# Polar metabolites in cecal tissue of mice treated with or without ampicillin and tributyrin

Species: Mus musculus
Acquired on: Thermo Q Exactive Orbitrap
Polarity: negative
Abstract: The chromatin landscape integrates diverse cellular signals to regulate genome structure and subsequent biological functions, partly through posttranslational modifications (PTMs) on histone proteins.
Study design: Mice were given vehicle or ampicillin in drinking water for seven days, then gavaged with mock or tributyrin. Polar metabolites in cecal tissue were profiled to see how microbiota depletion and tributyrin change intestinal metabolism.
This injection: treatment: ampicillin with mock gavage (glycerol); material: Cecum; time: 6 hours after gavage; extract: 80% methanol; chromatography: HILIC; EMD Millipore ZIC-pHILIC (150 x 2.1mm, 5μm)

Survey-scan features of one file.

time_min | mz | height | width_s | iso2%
14.99 | 489.099 | 9.5e4 | 11 | -
15.02 | 288.066 | 3.1e5 | 13 | -
15.02 | 262.086 | 8.9e4 | 15 | -
15.02 | 254.078 | 7.6e4 | 18 | -
15.02 | 260.089 | 6.1e4 | 13 | -
15.02 | 86.025 | 5.9e4 | 24 | -
15.02 | 174.951 | 4.9e4 | 7 | -
15.05 | 193.035 | 4.6e5 | 31 | -
15.05 | 272.089 | 3.8e5 | 17 | -
15.05 | 328.058 | 9.5e4 | 17 | -
15.05 | 274.105 | 9.3e4 | 17 | -
15.05 | 217.083 | 5.4e4 | 11 | -
15.05 | 305.905 | 5.2e4 | 9 | -
15.05 | 510.121 | 1.2e5 | 18 | -
15.08 | 239.077 | 2.4e5 | 18 | -
15.08 | 421.079 | 1.2e5 | 20 | -
15.08 | 810.246 | 3.4e5 | 22 | 13
15.08 | 442.125 | 5.1e4 | 13 | -
15.11 | 398.099 | 2.0e5 | 15 | -
15.11 | 324.094 | 9.1e4 | 15 | -
15.11 | 191.056 | 7.0e4 | 17 | -
15.11 | 796.227 | 4.4e5 | 13 | 14
15.11 | 489.143 | 2.4e5 | 15 | 4
15.11 | 443.122 | 1.9e5 | 13 | -
15.11 | 451.090 | 1.3e5 | 17 | -
15.11 | 443.107 | 5.5e4 | 15 | -
15.11 | 503.069 | 5.1e4 | 15 | -
15.14 | 732.234 | 7.0e4 | 11 | -
15.14 | 480.184 | 5.4e4 | 17 | -
15.17 | 413.074 | 7.5e4 | 17 | -
15.18 | 440.110 | 3.4e5 | 15 | -
15.18 | 575.164 | 8.1e4 | 17 | -
15.18 | 593.144 | 6.6e4 | 17 | -
15.20 | 57.034 | 2.7e5 | 7 | -
15.20 | 129.039 | 1.8e5 | 13 | -
15.20 | 387.114 | 1.6e5 | 29 | -
15.20 | 259.057 | 1.1e5 | 13 | -
15.20 | 105.019 | 1.0e5 | 13 | -
15.20 | 122.985 | 8.2e4 | 13 | -
15.21 | 471.116 | 3.5e5 | 13 | -
